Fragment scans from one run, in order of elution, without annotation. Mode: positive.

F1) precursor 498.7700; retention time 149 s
mz = [70.028,86.062,113.041,140.081,141.083,150.066,151.068,168.079,224.085,226.137,298.164,309.170,334.166,335.168,345.703,346.205,352.177,387.223,387.725,449.246,465.266,493.274]
h = [15,9,14,82,8,100,13,53,16,21,14,24,41,10,18,8,14,16,8,8,11,15]

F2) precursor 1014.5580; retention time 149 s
mz = [140.081,150.066,168.079,224.085,309.170,334.166,335.168,352.177,353.180,401.175,402.178,447.253,465.266,466.269,514.263,728.399,729.404,978.534,979.538,996.547,997.549,998.555]
h = [13,11,24,40,17,75,16,79,16,100,24,11,93,25,15,29,11,23,13,60,36,11]

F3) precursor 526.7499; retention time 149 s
mz = [140.081,150.066,151.069,168.079,289.105,317.137,358.658,359.157,359.650,372.657,381.663,382.163,439.186,452.194,461.200,470.208,495.731,504.738,505.237,517.744,518.245,526.750]
h = [5,43,5,3,6,4,7,5,4,5,11,5,5,4,6,4,4,10,7,13,10,100]

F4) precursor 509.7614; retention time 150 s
mz = [70.028,86.062,113.042,140.081,141.084,150.066,151.068,168.079,224.085,226.137,298.164,309.170,334.166,335.169,345.703,346.204,352.179,387.223,447.255,449.245,465.268,493.272]
h = [14,8,11,92,9,100,13,55,16,14,13,26,42,7,20,7,13,19,9,9,12,15]

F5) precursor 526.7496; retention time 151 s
mz = [140.080,150.066,151.069,168.078,289.105,295.126,317.138,358.660,359.159,359.651,372.657,381.663,382.165,439.189,461.200,470.207,495.729,504.736,505.237,517.745,518.246,526.750]
h = [5,37,5,4,6,4,4,9,4,5,7,12,5,5,7,5,4,9,6,10,9,100]

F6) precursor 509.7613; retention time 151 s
mz = [70.028,86.063,113.041,140.081,141.084,150.066,151.069,168.078,224.085,226.138,254.133,298.164,309.168,334.166,335.168,345.704,352.177,387.223,387.725,449.246,465.267,493.270]
h = [13,7,8,89,7,100,11,55,13,11,7,13,21,44,8,17,14,14,8,8,12,14]

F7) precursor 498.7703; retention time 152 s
mz = [70.028,86.062,113.041,140.081,150.066,151.068,168.079,185.072,224.084,226.137,254.136,298.164,309.168,334.165,335.170,345.702,346.204,352.176,387.224,447.258,465.267,493.274]
h = [17,11,12,69,100,11,49,9,15,18,10,16,23,48,13,14,10,12,15,10,13,11]

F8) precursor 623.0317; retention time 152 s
mz = [289.930,290.915,331.943,351.951,393.963,413.970,415.965,455.982,457.980,475.989,477.986,478.985,540.004,541.005,558.015,559.019,623.031]
h = [4,4,7,6,17,10,10,14,4,16,29,3,77,8,26,4,100]

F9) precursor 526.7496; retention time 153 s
mz = [86.064,140.082,150.066,317.136,349.652,350.153,351.146,358.659,359.156,363.127,372.657,379.670,381.666,382.165,461.202,470.210,504.740,505.234,517.743,518.243,518.743,526.749]
h = [4,4,46,7,6,5,7,6,5,5,5,4,11,8,5,5,9,6,11,13,5,100]

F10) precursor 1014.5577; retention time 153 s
mz = [140.082,150.067,168.080,224.085,309.169,334.167,335.172,337.178,352.178,353.180,401.175,402.180,447.257,465.266,466.271,514.263,728.403,978.537,979.540,996.545,997.549,998.550]
h = [9,13,23,41,22,67,17,11,73,13,100,23,13,69,19,16,19,22,13,43,32,10]

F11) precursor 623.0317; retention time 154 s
mz = [289.930,329.948,331.942,333.938,351.951,373.957,393.963,413.969,415.966,455.982,457.977,475.991,477.985,540.004,541.006,558.016,623.032]
h = [5,4,9,4,7,4,19,12,11,16,5,18,33,84,9,27,100]

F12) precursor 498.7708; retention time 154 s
mz = [70.027,86.062,140.080,141.084,150.067,151.066,168.080,185.072,224.085,226.135,298.167,309.173,334.165,335.172,345.708,352.179,387.225,392.710,401.173,401.227,465.262,493.269]
h = [20,14,75,12,100,19,59,13,9,14,14,14,29,14,10,9,12,9,8,9,8,19]

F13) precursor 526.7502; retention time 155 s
mz = [140.081,150.066,168.079,224.088,226.141,227.984,229.982,295.127,317.137,334.165,338.696,352.173,358.659,372.659,381.665,461.201,476.206,504.739,505.245,517.743,518.244,526.748]
h = [35,39,20,6,7,30,16,7,11,14,7,8,11,11,8,11,8,7,8,15,16,100]

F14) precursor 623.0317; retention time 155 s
mz = [269.922,289.930,331.944,351.950,393.963,395.959,413.970,415.966,455.983,457.979,475.989,477.985,478.984,540.003,541.007,558.015,623.032]
h = [5,5,10,6,20,4,11,12,17,5,16,31,4,80,10,26,100]

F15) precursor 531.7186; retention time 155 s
mz = [70.029,113.042,140.080,141.084,168.078,185.071,224.085,226.136,227.984,229.982,298.163,334.166,338.695,339.194,352.181,366.203,373.068,375.066,380.217,447.253,449.246,493.274]
h = [22,12,100,10,68,13,19,17,63,69,17,59,21,10,14,10,14,14,20,11,15,19]

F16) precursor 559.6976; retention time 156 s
mz = [140.082,168.078,227.984,229.982,295.126,317.139,349.655,358.660,359.157,372.657,381.663,382.167,500.155,501.159,536.685,537.682,549.692,550.196,550.692,551.191,551.693,559.697]
h = [6,7,28,26,5,6,5,15,6,9,15,7,6,5,10,11,13,8,12,11,4,100]

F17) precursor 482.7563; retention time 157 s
mz = [70.029,86.063,113.041,140.081,141.084,150.066,151.068,167.059,168.079,181.075,196.087,224.084,226.137,251.123,252.155,280.151,295.153,334.164,337.176,392.221,401.173,475.261]
h = [22,8,19,100,12,87,14,11,48,12,15,30,8,27,26,29,29,14,11,14,13,20]

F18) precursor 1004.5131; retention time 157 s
mz = [334.166,402.175,447.256,510.736,511.235,511.741,728.367,887.436,986.503,987.499,1004.513]
h = [1,1,1,2,1,1,1,1,1,1,100]

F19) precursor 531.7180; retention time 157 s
mz = [70.028,113.041,140.081,168.079,185.073,224.084,226.138,227.984,229.983,254.136,298.165,334.166,335.168,338.694,339.195,352.176,373.067,375.064,380.216,447.253,449.246,493.272]
h = [14,11,100,62,14,22,27,76,61,9,13,49,9,24,10,22,13,12,19,16,13,21]

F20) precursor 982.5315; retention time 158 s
mz = [140.081,150.065,168.079,224.085,251.125,295.152,334.166,335.169,337.176,352.178,401.174,402.178,447.255,448.258,514.263,631.344,670.357,696.370,714.384,715.387,964.519,965.522]
h = [20,6,40,20,18,9,100,22,9,6,42,11,66,18,16,6,6,9,14,5,25,14]

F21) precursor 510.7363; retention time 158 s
mz = [140.080,150.066,151.070,286.124,289.107,299.127,308.133,341.142,349.653,350.153,363.652,364.149,370.168,372.656,373.158,443.189,452.194,452.696,461.200,501.732,502.232,510.736]
h = [9,67,6,6,9,7,16,7,21,9,9,8,6,20,10,6,12,10,7,12,13,100]

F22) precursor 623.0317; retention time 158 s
mz = [289.929,291.924,331.944,351.950,353.945,373.955,393.963,413.969,415.965,455.982,457.977,475.990,477.985,478.984,540.004,541.006,558.015,623.031]
h = [5,4,11,7,4,4,20,13,12,16,5,18,33,4,79,10,28,100]

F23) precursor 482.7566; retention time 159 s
mz = [70.027,140.080,150.067,151.069,167.058,168.079,181.075,196.087,224.085,225.091,226.138,251.123,252.155,261.108,280.154,295.154,299.048,334.166,337.182,392.222,401.171,475.260]
h = [18,100,99,18,16,44,11,12,33,11,11,28,28,12,34,36,17,14,11,16,12,27]

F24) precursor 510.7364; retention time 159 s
mz = [134.069,140.081,150.066,151.069,162.067,168.077,196.124,242.000,289.100,299.125,340.653,341.147,349.654,350.149,355.130,364.154,372.660,452.195,461.197,501.729,502.228,510.736]
h = [8,21,91,18,9,16,18,8,9,11,8,9,26,18,11,14,17,20,9,8,12,100]

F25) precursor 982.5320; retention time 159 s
mz = [140.081,150.067,168.079,224.085,251.123,295.153,334.165,335.171,337.180,401.175,402.177,447.252,448.256,514.259,515.268,631.345,696.366,697.380,714.379,715.387,964.519,965.526]
h = [19,8,36,16,13,10,100,16,10,40,9,62,11,16,9,7,8,6,10,7,23,9]

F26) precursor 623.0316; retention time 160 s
mz = [269.923,289.930,290.914,329.949,331.944,351.950,353.946,393.963,413.970,415.966,455.982,457.977,475.989,477.985,540.004,541.008,558.015,623.032]
h = [4,6,4,4,9,7,4,19,11,11,15,5,18,30,82,10,26,100]

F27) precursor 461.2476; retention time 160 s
mz = [225.024,229.114,230.116,255.095,256.097,461.247]
h = [1,11,2,6,1,100]

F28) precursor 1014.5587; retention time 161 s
mz = [150.066,168.080,224.086,308.145,309.167,334.166,335.168,352.176,353.181,401.174,402.177,403.180,465.266,466.272,532.271,773.449,883.459,884.461,915.526,916.535,996.544,997.544]
h = [21,11,21,5,15,36,9,38,7,100,27,5,44,15,4,7,5,5,6,4,7,4]

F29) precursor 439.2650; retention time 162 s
mz = [86.026,105.039,106.043,122.068,123.071,189.118,190.102,191.105,207.130,208.133,233.111,234.114]
h = [3,18,2,10,1,2,100,14,13,2,13,2]

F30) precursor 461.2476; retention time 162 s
mz = [229.114,230.117,255.095,256.098,299.050,340.155,443.234,461.247]
h = [14,2,7,1,1,1,1,100]

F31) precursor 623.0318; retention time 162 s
mz = [289.930,331.943,351.950,393.963,395.959,413.970,415.964,455.982,457.978,475.989,477.984,478.987,540.004,541.008,558.015,623.032]
h = [5,7,6,15,4,10,10,14,4,14,28,3,75,9,24,100]

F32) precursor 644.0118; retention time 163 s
mz = [86.062,150.068,165.073,221.112,223.048,237.065,265.145,299.048,344.974,355.054,357.066,461.192,486.708,496.679,549.692,560.672,571.134,602.013,612.440,642.445,644.017]
h = [11,11,10,13,14,14,14,9,10,20,12,11,12,8,8,9,10,16,11,52,100]

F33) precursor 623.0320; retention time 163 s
mz = [289.930,290.915,331.943,351.951,353.946,393.963,395.960,413.970,415.966,455.983,457.980,475.990,477.985,540.004,541.007,558.016,623.032]
h = [7,4,9,7,4,18,4,11,12,16,6,18,31,88,10,29,100]

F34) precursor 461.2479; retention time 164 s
mz = [84.047,105.040,150.067,164.085,170.074,190.103,199.091,207.018,211.099,223.043,225.024,229.113,230.116,233.113,255.093,266.980,281.040,299.050,300.050,356.055,360.333,461.247]
h = [1,1,3,1,1,2,1,1,1,1,2,12,1,1,6,1,1,3,1,1,1,100]

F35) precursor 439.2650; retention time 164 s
mz = [84.048,86.027,86.062,99.048,105.039,122.068,141.063,150.066,152.119,189.116,190.102,191.105,192.103,207.130,233.111,234.114,243.108,244.000,260.036,283.137,335.197,351.159]
h = [1,2,1,2,17,11,3,3,1,3,100,19,1,16,12,3,1,1,1,2,1,1]

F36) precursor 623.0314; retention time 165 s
mz = [289.930,291.924,329.946,331.942,333.939,351.951,353.946,393.963,413.970,415.967,455.983,457.980,475.989,477.985,478.985,540.004,541.006,558.015,623.032]
h = [6,4,4,9,4,8,4,18,11,12,16,6,18,32,4,87,9,28,100]

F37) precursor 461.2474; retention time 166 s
mz = [120.052,129.074,150.068,164.083,190.101,207.012,223.045,225.025,226.026,229.114,230.117,242.004,255.097,271.084,281.036,281.210,284.999,299.051,441.334,458.350,459.359,461.248]
h = [4,3,3,2,3,4,9,11,3,21,4,6,5,3,5,3,5,13,4,9,4,100]

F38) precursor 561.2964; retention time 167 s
mz = [112.045,140.045,140.082,150.067,181.113,186.091,195.094,212.120,223.090,242.000,243.998,295.153,306.132,324.144,324.676,334.165,408.205,423.219,458.754,480.126,534.257,559.130]
h = [13,19,11,25,7,9,7,6,8,8,5,6,25,7,5,6,9,5,5,5,5,100]

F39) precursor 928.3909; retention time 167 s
mz = [181.112,209.110,210.111,242.002,244.000,300.144,420.185,478.129,479.133,480.127,481.127,496.715,700.254,702.246,777.276,779.282,881.404,908.381,909.383,910.381,911.385,912.388]
h = [64,96,21,40,40,11,21,100,23,88,23,10,15,10,16,9,10,96,39,90,44,15]

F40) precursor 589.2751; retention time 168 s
mz = [150.066,158.092,242.001,243.999,269.997,271.997,294.116,299.993,438.175,487.716,488.218,496.719,497.221,497.719,498.222,498.724,499.724,510.738,511.237,540.211,549.214,589.274]
h = [10,5,6,9,5,8,4,3,5,4,3,100,53,17,5,4,6,5,4,3,3,19]

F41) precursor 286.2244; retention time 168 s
mz = [82.031,84.010,87.034,88.042,100.044,110.030,112.046,128.043,143.068,158.057,185.156,199.173,200.181,201.185,212.182,228.179,240.179,241.183,242.186,271.200,272.203,286.224]
h = [6,3,3,4,5,3,30,5,5,5,7,11,29,2,13,9,100,14,2,49,7,81]

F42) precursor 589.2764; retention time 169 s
mz = [150.065,158.095,190.101,233.112,234.115,242.000,243.999,269.997,271.997,438.680,487.716,488.212,496.720,497.221,497.723,498.224,498.717,499.730,510.737,511.238,511.740,589.275]
h = [11,4,7,13,3,4,4,6,6,3,6,3,100,61,21,5,4,5,14,10,4,24]

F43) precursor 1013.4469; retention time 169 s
mz = [129.074,181.113,209.109,230.135,242.000,243.997,334.168,352.177,401.180,465.267,466.114,478.130,479.140,480.128,481.130,993.436,994.441,995.435,996.440,997.445,1011.454,1013.446]
h = [11,23,68,11,23,17,10,12,10,12,13,77,19,55,17,97,63,100,58,18,13,14]

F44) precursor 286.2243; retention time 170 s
mz = [82.031,84.010,86.026,87.034,88.042,100.044,110.030,112.046,128.043,143.068,158.057,185.156,199.173,200.181,201.185,212.183,228.178,240.179,241.183,271.200,272.204,286.224]
h = [8,5,4,5,4,6,3,27,6,6,5,7,11,26,3,13,8,100,14,39,6,65]

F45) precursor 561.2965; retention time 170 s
mz = [112.046,113.041,140.044,140.080,150.066,168.078,186.092,195.094,224.088,242.000,244.000,295.153,306.135,324.145,334.164,361.129,380.210,408.206,417.230,419.221,464.239,559.130]
h = [17,8,20,30,39,22,11,7,6,8,8,11,26,10,15,6,5,13,6,7,6,100]

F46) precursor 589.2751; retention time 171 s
mz = [150.067,190.102,233.110,242.003,243.998,271.995,289.107,372.662,452.696,488.209,496.720,497.222,497.725,499.725,501.729,510.735,511.238,511.741,538.207,547.716,556.211,589.273]
h = [22,5,14,6,10,5,6,7,7,7,100,55,24,7,5,96,53,27,7,5,5,54]

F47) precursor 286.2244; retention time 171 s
mz = [82.030,84.010,86.026,87.033,88.041,100.043,110.031,112.046,128.042,143.068,158.059,185.157,199.173,200.181,201.183,212.183,228.178,240.179,241.182,271.200,272.204,286.224]
h = [8,4,5,4,4,4,3,31,8,5,4,8,12,24,3,13,6,100,13,34,5,53]

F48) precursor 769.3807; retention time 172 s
mz = [128.079,129.083,134.069,156.078,157.081,162.068,190.065,195.128,213.140,214.145,219.044,289.178,317.174,318.179,374.235,375.238,396.133,557.224,558.227,684.327,685.329,769.379]
h = [54,4,3,100,10,6,9,1,13,2,7,2,8,2,16,4,2,6,3,4,2,11]

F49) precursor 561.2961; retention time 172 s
mz = [70.030,112.047,113.042,140.045,140.080,150.066,168.079,169.083,223.125,227.983,229.983,244.000,251.123,295.157,306.132,324.143,334.166,335.167,361.133,380.213,408.204,559.130]
h = [10,14,6,13,45,37,39,6,6,10,7,6,9,8,16,7,22,6,9,11,14,100]

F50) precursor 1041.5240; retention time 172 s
mz = [181.111,209.109,242.000,243.999,386.201,400.217,478.129,479.133,480.128,481.134,815.310,817.305,943.557,944.559,945.560,961.429,962.423,1023.428,1024.434,1025.429,1026.429,1027.427]
h = [20,37,17,14,27,9,47,15,53,10,7,7,100,48,13,7,7,58,28,65,28,9]

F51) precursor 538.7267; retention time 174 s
mz = [70.028,113.041,140.081,141.084,168.078,185.070,224.085,226.137,227.984,229.982,298.165,334.166,345.702,352.177,387.083,387.223,387.725,389.081,447.252,449.247,465.266,493.272]
h = [17,14,100,13,67,10,24,18,59,55,14,50,29,15,16,29,12,15,13,12,13,21]

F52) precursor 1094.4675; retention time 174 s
mz = [140.081,168.079,224.085,334.166,335.169,352.177,353.180,465.266,466.269,478.130,479.089,480.127,481.086,806.312,993.436,994.439,995.436,996.438,1013.444,1074.459,1075.460,1076.458]
h = [16,30,33,79,16,87,18,100,29,25,48,24,40,17,63,37,82,36,17,26,15,28]

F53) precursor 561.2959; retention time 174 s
mz = [70.028,140.081,141.084,168.079,224.084,227.985,229.982,242.001,334.165,381.661,516.191,516.692,517.187,517.233,525.195,526.200,540.713,541.208,556.702,558.716,559.131,559.218]
h = [14,100,11,42,8,39,37,11,12,9,36,9,14,9,24,12,14,9,12,13,55,11]

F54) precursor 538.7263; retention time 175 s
mz = [70.028,86.062,113.041,140.081,168.079,185.072,224.085,226.137,227.984,229.983,298.163,334.166,345.703,346.204,352.177,387.084,387.223,389.082,447.254,449.246,465.265,493.274]
h = [24,12,13,100,66,14,22,23,66,63,14,52,20,10,17,13,26,14,11,11,15,17]

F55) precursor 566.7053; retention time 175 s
mz = [140.081,168.079,227.984,229.982,308.135,358.658,359.160,372.657,373.156,381.663,516.191,516.690,517.189,525.195,526.194,543.693,544.690,556.700,557.201,557.701,558.197,566.705]
h = [11,9,28,29,7,14,9,13,9,23,13,7,12,9,8,10,11,12,8,15,7,100]

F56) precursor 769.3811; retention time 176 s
mz = [128.079,129.083,134.070,156.078,157.082,162.068,190.066,195.130,213.142,214.143,219.043,317.177,374.236,375.241,517.745,518.249,557.225,558.226,565.712,684.329,766.178,769.380]
h = [47,3,4,100,9,5,7,2,8,2,7,5,16,4,3,2,7,3,3,4,4,11]

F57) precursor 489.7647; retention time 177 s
mz = [70.028,86.062,113.041,140.081,141.084,150.066,151.069,167.058,168.079,181.075,196.087,224.085,226.138,251.123,252.155,280.151,309.170,334.165,337.177,392.222,401.175,475.261]
h = [15,10,14,100,10,92,11,13,50,11,11,38,10,29,23,29,33,16,9,13,18,23]

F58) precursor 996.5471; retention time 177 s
mz = [140.081,150.067,168.079,224.085,251.123,309.170,334.166,335.169,337.177,352.178,401.174,402.178,447.255,448.259,514.263,645.364,670.359,710.387,728.400,729.404,978.536,979.538]
h = [21,6,35,21,18,10,100,21,9,5,51,12,67,18,16,5,4,6,14,7,22,14]

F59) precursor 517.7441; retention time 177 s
mz = [140.080,150.066,151.070,289.106,299.126,308.133,341.142,349.654,350.152,363.652,364.149,370.168,372.657,373.159,443.188,452.195,452.695,461.197,461.700,508.740,509.239,517.744]
h = [7,58,5,8,8,11,6,23,15,13,7,6,24,11,6,16,9,5,4,15,11,100]

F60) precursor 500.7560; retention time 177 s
mz = [70.028,86.063,113.040,140.081,141.085,150.066,151.071,167.058,168.079,169.082,181.074,196.087,224.085,251.124,252.157,280.152,309.170,334.167,345.135,401.178,475.262,477.251]
h = [17,7,13,100,9,80,6,7,38,7,8,6,30,23,16,15,13,14,6,18,14,6]

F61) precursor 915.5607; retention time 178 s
mz = [150.066,153.114,181.112,209.109,210.113,212.121,261.144,295.153,386.200,387.203,395.259,514.301,597.337,689.425,696.411,714.419,780.469,781.472,897.550,898.553,899.556,915.560]
h = [26,6,21,49,6,4,4,6,100,26,6,4,5,7,4,5,14,8,99,59,15,5]

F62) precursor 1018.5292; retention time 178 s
mz = [140.080,168.078,224.086,251.123,334.167,335.168,420.186,435.136,447.254,517.747,518.245,897.548,898.558,943.553,998.482,1000.521,1001.521,1014.511,1015.512,1016.382,1016.510,1018.528]
h = [2,3,1,1,6,1,1,2,5,1,1,1,1,1,1,1,1,5,5,1,5,100]

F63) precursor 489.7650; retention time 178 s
mz = [70.029,84.010,84.046,86.063,129.075,140.081,150.066,154.133,168.078,171.090,181.111,198.048,199.051,199.088,200.046,200.145,209.109,224.086,251.122,252.155,309.125,309.170]
h = [7,6,6,10,12,26,25,8,12,13,25,100,11,22,30,16,13,9,8,8,8,9]

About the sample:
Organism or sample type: Rivulariaceae (cyanobacteria)
Mass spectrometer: maXis
Method: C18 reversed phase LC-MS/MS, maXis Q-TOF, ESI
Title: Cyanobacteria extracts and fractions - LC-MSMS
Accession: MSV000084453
